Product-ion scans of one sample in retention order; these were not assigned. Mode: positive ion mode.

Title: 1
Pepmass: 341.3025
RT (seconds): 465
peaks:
81.065,7
109.100,2
167.140,9
219.193,6
280.134,5
301.120,5
320.101,4
323.243,5
339.251,4
339.324,5
341.300,100

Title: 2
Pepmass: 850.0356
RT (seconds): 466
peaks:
226.917,17
245.931,14
247.930,15
304.913,13
319.918,15
372.983,11
407.272,14
412.914,17
482.977,12
491.817,12
523.984,15
543.933,15
635.971,20
675.945,12
676.966,18
787.936,13
807.905,12
807.937,12
808.011,100
808.931,18
808.997,17
850.047,91

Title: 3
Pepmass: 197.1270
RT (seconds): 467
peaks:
98.063,63
109.098,23
140.922,100
168.083,90
169.126,52
172.889,73
190.961,58

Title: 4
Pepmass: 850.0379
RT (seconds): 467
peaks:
243.944,10
248.917,35
252.923,9
281.162,10
297.933,21
320.911,9
338.925,14
389.951,12
411.932,14
415.174,12
434.968,13
436.950,12
444.847,9
543.964,13
566.879,11
655.953,22
695.988,24
807.658,11
807.784,11
808.001,100
809.009,13
850.028,34

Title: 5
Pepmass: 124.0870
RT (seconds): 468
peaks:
115.949,8
124.086,100

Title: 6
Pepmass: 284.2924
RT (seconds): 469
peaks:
109.099,87
113.093,69
125.097,85
185.148,69
261.889,70
265.262,100

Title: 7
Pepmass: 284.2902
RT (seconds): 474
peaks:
125.131,27
220.874,100
261.877,98
281.152,75
282.742,57

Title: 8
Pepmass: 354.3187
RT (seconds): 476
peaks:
93.036,15
101.020,16
147.080,12
151.151,18
177.106,8
265.254,8
313.273,15
314.261,6
315.737,4
331.259,13
331.298,100
335.314,14
349.306,11
354.323,17

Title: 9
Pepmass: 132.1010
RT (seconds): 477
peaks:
86.099,29
132.103,100

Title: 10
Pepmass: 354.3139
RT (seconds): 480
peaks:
85.098,20
99.051,23
117.076,24
118.074,21
131.086,15
147.063,44
153.086,23
201.849,20
237.093,15
331.267,17
331.298,26
331.327,24
331.985,6
332.305,19
337.316,27
354.315,100

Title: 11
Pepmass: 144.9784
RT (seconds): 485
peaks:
103.960,16
121.941,28
121.965,55
122.043,5
131.959,14
144.981,100

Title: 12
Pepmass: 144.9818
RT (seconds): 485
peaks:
103.954,21
121.938,20
121.964,100
131.957,38

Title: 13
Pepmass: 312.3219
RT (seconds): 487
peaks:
97.104,14
121.056,11
209.116,12
270.259,12
312.319,100

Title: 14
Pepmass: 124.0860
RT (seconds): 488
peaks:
123.075,3
123.092,12
124.037,9
124.086,100

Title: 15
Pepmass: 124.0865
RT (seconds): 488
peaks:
123.067,8
123.086,7
124.088,100
124.213,3

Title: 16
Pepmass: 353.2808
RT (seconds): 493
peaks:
113.069,8
163.075,18
195.172,5
208.166,15
223.089,5
251.075,7
293.157,11
313.288,8
351.209,5
353.283,100

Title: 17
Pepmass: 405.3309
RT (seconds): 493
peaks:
83.084,13
178.067,10
248.083,15
297.062,9
363.076,7
389.175,11
390.242,3
397.994,9
402.665,6
403.246,8
405.330,100

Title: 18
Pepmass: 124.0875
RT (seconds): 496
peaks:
124.032,18
124.050,11
124.083,100
124.206,3

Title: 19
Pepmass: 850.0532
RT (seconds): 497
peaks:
177.993,7
223.153,9
247.942,9
284.999,11
317.941,10
357.952,9
365.085,7
409.953,7
431.875,12
540.295,9
656.001,8
675.940,9
692.272,7
695.994,12
713.302,8
761.307,10
807.998,100
808.073,7
808.995,30
809.943,9
810.013,8
850.050,13

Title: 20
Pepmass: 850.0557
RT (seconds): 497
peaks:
191.899,14
210.926,13
245.952,11
279.057,13
296.922,18
310.204,18
319.930,15
328.973,13
337.907,11
413.219,12
429.944,15
451.934,23
454.929,12
543.978,25
674.518,12
676.001,17
676.943,11
678.031,15
678.851,12
807.921,22
807.999,100
850.047,45

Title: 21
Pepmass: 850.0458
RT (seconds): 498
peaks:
117.087,9
225.909,9
237.967,11
245.930,11
249.911,9
267.935,10
328.965,9
338.239,8
360.931,9
497.029,11
543.959,11
566.968,9
590.906,9
651.268,8
655.976,13
675.966,15
807.774,9
807.922,15
808.004,100
808.873,8
809.008,10
850.058,42

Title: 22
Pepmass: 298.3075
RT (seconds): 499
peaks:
195.116,2
239.226,3
241.169,3
251.124,3
257.239,4
258.245,4
298.306,100

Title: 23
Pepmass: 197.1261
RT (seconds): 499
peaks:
169.102,8
169.132,12
180.104,9
197.125,100

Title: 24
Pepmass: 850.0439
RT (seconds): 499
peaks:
163.991,11
190.902,10
230.929,16
232.886,9
248.918,19
270.943,10
342.778,10
342.911,11
359.950,23
411.930,12
414.827,12
425.081,9
425.955,10
543.961,9
675.978,18
768.042,11
790.981,9
808.003,100
808.645,9
808.989,34
809.992,9
850.047,49

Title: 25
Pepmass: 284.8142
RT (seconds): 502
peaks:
251.185,100
266.255,90
284.818,79

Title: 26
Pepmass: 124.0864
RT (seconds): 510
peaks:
123.093,9
123.965,12
124.087,100

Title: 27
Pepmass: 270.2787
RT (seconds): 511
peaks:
229.214,16
270.276,100

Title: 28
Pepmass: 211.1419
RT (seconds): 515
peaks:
114.087,6
124.112,7
194.077,8
211.140,100

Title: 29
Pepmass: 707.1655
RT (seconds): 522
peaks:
225.058,5
297.082,5
299.066,12
303.072,4
358.064,8
359.012,7
359.053,4
362.021,5
371.090,10
372.105,11
373.102,18
374.105,6
429.084,6
430.093,5
431.087,6
445.119,7
446.117,4
447.114,12
448.102,6
560.300,4
703.677,4
707.168,100

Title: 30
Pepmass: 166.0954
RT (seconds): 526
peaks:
107.089,15
120.076,15
124.081,5
148.077,11
166.095,100

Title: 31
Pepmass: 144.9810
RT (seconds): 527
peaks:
103.958,8
121.944,11
121.969,68
123.966,7
144.979,100

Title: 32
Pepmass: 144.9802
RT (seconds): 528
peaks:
97.054,8
121.934,19
121.959,22
122.157,4
131.952,18
144.980,100

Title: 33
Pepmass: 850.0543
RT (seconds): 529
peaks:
205.000,10
220.169,12
224.025,11
226.998,8
238.793,9
299.927,9
317.936,10
320.911,8
321.868,12
322.912,11
356.091,9
567.128,12
587.326,9
635.984,10
655.975,9
675.988,10
676.997,10
678.937,9
808.001,100
808.944,16
809.009,16
850.054,34

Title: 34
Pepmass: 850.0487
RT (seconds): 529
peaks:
227.916,10
299.061,9
299.932,11
337.949,8
341.913,8
353.262,10
355.067,9
360.045,9
371.102,15
445.104,10
469.354,11
655.951,8
675.951,10
675.999,12
676.956,7
807.916,23
807.996,100
808.969,15
809.012,17
846.587,8
847.547,7
850.044,30

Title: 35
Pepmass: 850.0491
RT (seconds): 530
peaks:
166.022,8
212.920,7
245.935,10
255.156,7
269.009,10
317.949,10
371.102,7
414.205,7
447.097,8
523.946,14
543.973,10
563.965,9
594.957,6
635.970,10
669.048,7
675.964,10
675.993,15
695.978,9
807.868,14
807.991,100
809.002,22
850.040,54

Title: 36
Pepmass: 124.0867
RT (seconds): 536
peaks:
123.958,4
124.035,3
124.057,16
124.086,100

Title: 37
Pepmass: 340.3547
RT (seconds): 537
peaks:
97.098,3
156.143,3
185.173,3
338.347,2
340.352,100

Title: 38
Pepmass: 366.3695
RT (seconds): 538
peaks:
86.060,11
95.075,10
190.104,9
199.045,8
212.197,8
226.209,5
235.114,5
331.320,5
349.349,9
350.133,3
350.339,7
366.368,100

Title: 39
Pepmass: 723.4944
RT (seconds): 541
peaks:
251.044,10
307.095,4
327.075,24
328.083,5
383.141,27
439.198,30
440.205,10
455.215,4
495.266,42
496.259,19
551.325,20
552.329,25
607.392,31
608.388,10
609.418,7
663.455,100
664.375,8
664.458,40
665.468,11
685.426,20
686.413,4
686.452,11

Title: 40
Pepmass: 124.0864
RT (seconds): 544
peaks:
123.072,5
123.090,18
123.958,7
124.057,16
124.085,100

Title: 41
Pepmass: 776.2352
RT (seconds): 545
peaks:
223.064,26
239.095,19
267.005,14
281.052,17
285.012,13
297.083,29
299.060,45
300.065,17
355.003,13
355.067,99
356.070,18
359.029,28
371.100,100
372.100,27
373.078,24
389.108,18
429.069,18
445.115,38
446.122,28
503.106,30
693.998,40
776.239,15

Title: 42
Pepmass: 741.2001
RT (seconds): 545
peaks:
149.045,13
221.084,9
225.042,13
239.091,15
281.049,28
295.103,12
299.062,100
300.058,36
301.059,26
344.977,11
355.051,16
356.070,10
359.034,21
360.025,14
369.121,14
415.043,12
429.087,31
430.102,21
503.100,42
504.111,34
505.098,19
521.112,12

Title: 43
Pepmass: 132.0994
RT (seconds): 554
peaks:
86.097,30
121.964,15
132.101,100

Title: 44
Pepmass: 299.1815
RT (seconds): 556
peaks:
124.089,19
188.067,6
254.217,12
256.032,15
281.234,10
299.182,100

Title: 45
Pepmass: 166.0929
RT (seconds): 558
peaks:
125.075,9
139.113,5
148.087,11
166.097,100

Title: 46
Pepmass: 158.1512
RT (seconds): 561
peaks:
157.083,10
158.126,15
158.156,100

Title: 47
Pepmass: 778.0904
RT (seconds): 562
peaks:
159.123,24
239.092,31
257.938,19
277.926,21
284.998,28
305.990,21
360.024,19
371.097,21
371.142,18
372.095,24
429.907,19
445.111,20
450.955,19
598.835,23
606.462,19
693.843,21
693.957,46
693.998,100
694.989,58
736.025,71
775.436,18
778.088,57

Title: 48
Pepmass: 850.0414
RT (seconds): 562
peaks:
217.251,6
233.178,9
236.958,8
249.897,9
270.912,6
319.937,6
322.935,7
332.992,6
365.321,7
391.953,7
452.915,8
472.894,6
515.935,7
543.947,8
583.980,7
655.966,7
676.001,14
680.849,8
807.911,10
808.002,100
808.983,6
850.049,47

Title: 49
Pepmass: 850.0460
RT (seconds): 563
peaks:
113.063,7
117.088,8
223.063,7
225.926,7
230.925,7
232.911,7
236.953,9
248.936,9
249.903,6
299.892,5
348.975,6
355.077,10
431.953,6
445.134,6
563.952,10
655.968,11
675.961,16
807.824,7
807.913,6
807.997,100
809.010,20
850.042,49

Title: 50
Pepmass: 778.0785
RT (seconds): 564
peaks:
209.077,17
225.046,18
267.007,21
297.056,18
300.057,16
320.986,17
359.036,18
373.068,21
373.109,18
379.927,16
399.948,20
420.287,17
449.960,20
450.980,30
459.014,32
464.138,24
504.102,29
541.361,18
548.000,16
693.995,100
695.030,17
735.945,20

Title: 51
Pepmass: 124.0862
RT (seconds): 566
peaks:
123.092,2
123.117,3
124.004,3
124.037,2
124.087,100

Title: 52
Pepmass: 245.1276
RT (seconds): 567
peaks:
124.088,77
201.128,100
220.899,45

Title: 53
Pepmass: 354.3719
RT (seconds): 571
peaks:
95.051,100
237.315,29
237.606,59

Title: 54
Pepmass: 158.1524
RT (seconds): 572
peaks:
112.067,21
158.153,100

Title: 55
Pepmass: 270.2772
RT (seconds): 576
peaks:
182.118,4
211.148,7
267.273,6
270.275,100

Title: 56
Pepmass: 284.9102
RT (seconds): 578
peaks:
185.210,18
211.884,14
215.881,5
228.898,16
233.893,23
238.891,6
239.087,14
239.203,14
256.873,11
258.868,13
261.896,100
262.858,11
262.896,29
266.212,11
279.904,53
280.912,14
281.896,23
283.121,16
283.151,10
283.199,18
283.285,11

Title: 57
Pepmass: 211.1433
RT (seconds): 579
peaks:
86.068,7
97.047,6
99.046,6
152.921,8
167.143,6
183.153,14
183.930,5
211.140,100

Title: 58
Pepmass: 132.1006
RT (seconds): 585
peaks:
86.097,36
132.104,100

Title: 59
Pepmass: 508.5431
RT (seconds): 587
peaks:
211.140,18
213.879,4
253.233,19
253.263,10
254.242,21
265.199,11
271.265,5
272.269,9
278.842,3
282.260,11
282.290,17
284.273,11
309.187,10
309.322,9
310.305,15
384.999,10
408.367,17
429.808,8
448.058,8
508.540,100

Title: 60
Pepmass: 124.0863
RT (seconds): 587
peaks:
123.120,4
124.020,4
124.063,18
124.086,100

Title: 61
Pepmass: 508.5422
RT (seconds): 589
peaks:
97.060,4
99.122,8
123.113,7
145.951,8
172.146,8
173.078,8
177.012,5
183.197,6
197.128,10
211.068,6
211.146,8
233.121,8
254.247,12
256.260,12
281.303,7
284.287,10
299.290,5
334.319,5
391.114,8
421.306,4
466.981,4
508.546,100

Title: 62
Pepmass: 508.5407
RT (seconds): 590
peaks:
85.104,5
168.902,4
196.039,3
246.115,4
253.265,3
256.272,10
266.108,5
270.318,5
283.294,3
283.893,4
284.278,4
345.074,4
420.246,5
449.426,1
467.468,3
469.221,3
473.512,3
508.541,100

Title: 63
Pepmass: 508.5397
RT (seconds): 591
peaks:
154.080,5
243.886,5
256.263,11
265.225,2
270.281,4
284.255,5
284.294,10
325.100,5
369.163,4
437.745,4
478.262,4
506.527,5
508.536,100

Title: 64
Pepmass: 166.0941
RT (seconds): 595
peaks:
80.955,4
97.080,3
120.079,21
124.064,3
124.088,39
125.058,4
125.088,4
126.075,3
150.805,3
166.094,100

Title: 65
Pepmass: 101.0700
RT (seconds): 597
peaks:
100.513,18
101.069,100

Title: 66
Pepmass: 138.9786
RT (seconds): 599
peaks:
88.954,14
90.949,34
95.972,17
101.951,19
105.955,25
108.958,10
115.959,29
116.972,100
117.962,11
123.963,28
129.931,7
129.973,14
138.978,67

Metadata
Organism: Staphylococcus capitis
Acquired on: maXis
Material: bacterial culture supernatant extract
Setting: healthy human skin isolate
Medium: Tryptic Soy Broth
Extract: methanol
Dataset: Staphylococcus healthy skin isolates
